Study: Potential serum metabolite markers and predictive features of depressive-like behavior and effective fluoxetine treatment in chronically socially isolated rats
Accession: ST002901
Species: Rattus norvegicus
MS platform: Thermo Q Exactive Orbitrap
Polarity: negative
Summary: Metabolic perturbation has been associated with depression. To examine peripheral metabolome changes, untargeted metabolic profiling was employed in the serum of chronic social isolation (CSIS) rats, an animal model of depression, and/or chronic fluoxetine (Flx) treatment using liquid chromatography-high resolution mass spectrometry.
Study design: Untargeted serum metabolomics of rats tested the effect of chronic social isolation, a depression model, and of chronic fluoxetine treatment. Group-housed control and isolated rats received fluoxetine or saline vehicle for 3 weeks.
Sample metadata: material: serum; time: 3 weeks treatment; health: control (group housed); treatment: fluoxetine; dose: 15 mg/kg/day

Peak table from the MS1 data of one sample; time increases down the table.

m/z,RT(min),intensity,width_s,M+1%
191.0568,11.04,2.8e4,19,-
82.9545,11.04,2.1e4,13,-
100.9269,11.04,2.1e4,13,-
89.0369,11.04,2.0e4,13,-
164.0728,11.04,1.7e4,19,-
116.9222,11.04,1.6e4,13,-
80.9172,11.04,9.9e3,16,-
197.0229,11.04,9.0e3,16,-
71.0139,11.09,2.9e5,42,-
221.0126,11.09,8.8e4,13,-
89.0474,11.09,7.4e4,87,-
245.1143,11.09,4.9e4,10,-
172.9586,11.09,4.0e4,13,-
162.9834,11.09,3.0e4,16,-
159.0673,11.09,2.5e4,23,-
100.9470,11.09,2.5e4,16,-
109.0421,11.09,1.8e4,23,-
118.0523,11.15,3.3e5,13,-
217.1197,11.20,2.3e5,10,-
131.0725,11.20,1.3e5,301,-
224.9997,11.25,4.2e5,45,-
84.9912,11.25,3.9e5,45,-
248.9475,11.25,3.4e5,29,-
384.9557,11.25,3.3e5,26,-
306.9192,11.25,3.1e5,45,-
180.9652,11.25,3.1e5,16,-
104.9550,11.25,2.9e5,45,-
112.9790,11.25,2.7e5,13,-
112.9805,11.25,2.7e5,13,-
316.9632,11.25,2.6e5,26,-
520.9509,11.25,2.5e5,26,-
564.9365,11.25,2.3e5,42,-
442.8940,11.25,2.3e5,42,-
113.0001,11.25,2.1e5,35,-
510.8808,11.25,2.1e5,45,-
658.3901,11.25,2.0e5,10,-
646.8565,11.25,1.6e5,42,-
698.3897,11.25,1.5e5,39,-
130.0886,11.25,1.2e5,49,-
376.9035,11.25,8.8e4,42,-
84.3213,11.25,8.5e4,16,-
623.8942,11.31,5.4e5,39,-
360.9741,11.31,4.7e5,42,-
292.9867,11.31,4.3e5,45,-
835.9018,11.31,4.1e5,13,-
74.0249,11.31,4.0e5,16,-
123.0628,11.31,3.7e5,19,-
806.8758,11.31,3.5e5,32,-
127.0025,11.31,3.4e5,49,-
746.8900,11.31,3.2e5,23,-
678.9023,11.31,2.7e5,29,-
79.2387,11.31,2.4e5,36,-
88.0986,11.31,2.4e5,13,-
780.8857,11.31,2.2e5,16,-
712.8961,11.31,2.0e5,32,-
65.4341,11.31,2.0e5,26,-
62.2412,11.31,1.8e5,39,-
848.8736,11.31,1.6e5,16,-
96.2363,11.31,1.6e5,39,-
113.2338,11.31,1.4e5,39,-
455.9300,11.31,1.3e5,39,-
170.9451,11.31,1.2e5,45,-
171.0284,11.31,7.2e4,39,-
644.9055,11.36,1.7e5,42,-
862.8525,11.36,1.5e5,32,-
68.9954,11.36,1.5e5,16,-
800.3702,11.36,1.4e5,36,-
308.9162,11.36,1.2e5,42,-
91.9738,11.36,1.2e5,39,-
512.8775,11.36,1.2e5,36,-
72.9884,11.36,1.1e5,23,-
782.8320,11.36,1.1e5,36,-
76.7657,11.36,7.8e4,39,-
100.9346,11.41,2.6e5,74,-
112.9949,11.41,1.7e5,36,-
209.0672,11.41,1.5e5,35,-
144.9246,11.41,1.4e5,81,-
664.3948,11.41,1.3e5,39,-
659.8933,11.41,1.1e5,36,-
671.9044,11.41,9.2e4,36,-
262.9760,11.47,3.7e5,39,-
180.9659,11.47,2.4e5,29,-
248.9779,11.47,1.6e5,39,-
387.9430,11.47,1.0e5,19,-
240.9291,11.47,8.4e4,42,-
331.9668,11.47,8.4e4,26,-
164.2243,11.47,7.4e4,39,-
589.3993,11.52,5.6e5,29,-
629.8995,11.52,5.2e5,32,-
88.0988,11.52,4.2e5,13,-
833.8619,11.52,4.2e5,16,-
787.8465,11.52,1.4e5,32,-
95.6533,11.52,1.2e5,20,-
113.0007,11.52,1.2e5,36,-
630.4017,11.52,1.2e5,32,-
116.0731,11.52,1.1e5,29,-
724.8073,11.52,1.1e5,16,-
147.2276,11.52,1.1e5,32,-
65.5467,11.52,7.5e4,42,-
73.0454,11.52,5.9e4,26,-
80.6557,11.52,5.8e4,19,-
76.8228,11.52,5.3e4,19,-
861.3498,11.58,5.5e5,29,122
738.8886,11.58,5.4e5,32,17
554.9039,11.58,5.1e5,39,37
799.8685,11.58,5.1e5,32,-
496.9491,11.58,3.4e5,42,-
428.9613,11.58,3.3e5,45,-
894.8419,11.58,2.9e5,16,-
384.9614,11.58,2.8e5,42,-
867.8572,11.58,2.4e5,32,-
595.9064,11.58,2.3e5,29,-
76.7670,11.58,2.2e5,19,-
578.8692,11.58,2.1e5,42,-
84.3216,11.58,2.1e5,16,-
732.3828,11.58,2.1e5,32,66
766.3761,11.58,1.8e5,39,71
69.2124,11.58,1.7e5,16,-
719.8595,11.58,1.7e5,36,-
874.8640,11.58,1.4e5,29,-
591.9059,11.58,1.3e5,39,-
130.2307,11.58,1.1e5,39,-
535.9294,11.58,1.1e5,36,-
80.5428,11.58,9.5e4,26,-
112.9622,11.58,9.3e4,42,-
88.0127,11.58,6.7e4,23,-
73.1012,11.58,5.7e4,36,-
651.9129,11.63,4.9e5,13,-
632.9240,11.63,2.4e5,42,-
651.8712,11.63,1.5e5,29,-
685.8657,11.63,1.5e5,39,-
523.9170,11.63,1.4e5,32,-
112.9545,11.68,2.8e5,39,-
158.0162,11.68,1.2e5,49,-
616.4191,11.74,5.5e5,13,-
74.0249,11.74,2.0e5,23,-
112.9740,11.74,1.9e5,42,-
113.0202,11.74,1.7e5,16,-
455.1024,11.79,1.7e5,13,-
768.9000,11.79,1.3e5,42,-
523.0889,11.79,7.8e4,10,-
444.8911,11.85,1.0e5,36,-
394.8908,11.85,7.9e4,20,-
89.0222,11.96,3.0e5,45,-
125.0192,11.96,2.6e5,13,-
325.0628,11.96,2.3e5,10,-
271.0076,11.96,1.0e5,16,-
221.0306,11.96,3.3e4,16,-
101.0731,12.01,4.5e5,10,-
214.0471,12.01,3.2e5,13,-
125.0369,12.01,3.2e5,10,-
109.0421,12.01,2.8e5,10,-
167.0447,12.01,1.8e5,13,-
303.0810,12.01,1.0e5,10,-
86.0253,12.01,6.6e4,19,-
338.9948,12.01,5.9e4,20,-
138.0208,12.01,5.4e4,43,-
112.0530,12.01,5.3e4,26,-
387.1146,12.06,3.2e5,13,-
230.0395,12.06,3.1e5,13,-
74.0249,12.06,3.1e5,10,-
71.0139,12.06,1.6e5,13,-
82.0303,12.06,4.1e4,13,-
119.0556,12.06,3.7e4,39,-
148.0448,12.06,3.5e4,36,-
367.0848,12.12,7.0e4,10,-
261.0225,12.12,5.4e4,26,-
193.0360,12.17,4.4e5,19,7
272.0863,12.17,3.6e5,13,-
267.0210,12.17,3.6e5,10,-
299.0972,12.17,2.2e5,13,-
307.9976,12.17,1.3e5,13,-
394.0456,12.17,9.7e4,13,-
219.0151,12.17,4.0e4,49,-
185.1191,12.17,1.9e4,23,-
119.0265,12.17,1.1e4,23,-
240.0105,12.22,4.5e5,13,-
149.0465,12.22,4.4e5,23,-
101.0255,12.22,4.0e5,13,9
133.0155,12.22,3.9e5,13,-
284.0986,12.22,3.7e5,13,-
147.0310,12.22,3.5e5,13,-
176.0306,12.22,2.8e5,13,-
61.9882,12.22,2.6e5,13,-
86.0001,12.22,2.3e5,26,-
89.0224,12.22,2.2e5,13,-
72.0092,12.22,2.1e5,13,-
132.0445,12.22,2.1e5,13,-
105.0335,12.22,1.5e5,10,-
171.0420,12.22,1.5e5,10,-
256.0917,12.22,1.4e5,13,-
161.9949,12.22,1.4e5,13,-
95.0259,12.22,1.3e5,13,-
77.0287,12.22,1.1e5,13,-
189.0056,12.22,1.1e5,13,-
122.0261,12.22,1.0e5,225,-
216.0242,12.22,1.0e5,13,-
262.0543,12.22,9.4e4,16,-
66.0097,12.22,8.9e4,122,-
111.0215,12.22,8.8e4,16,-
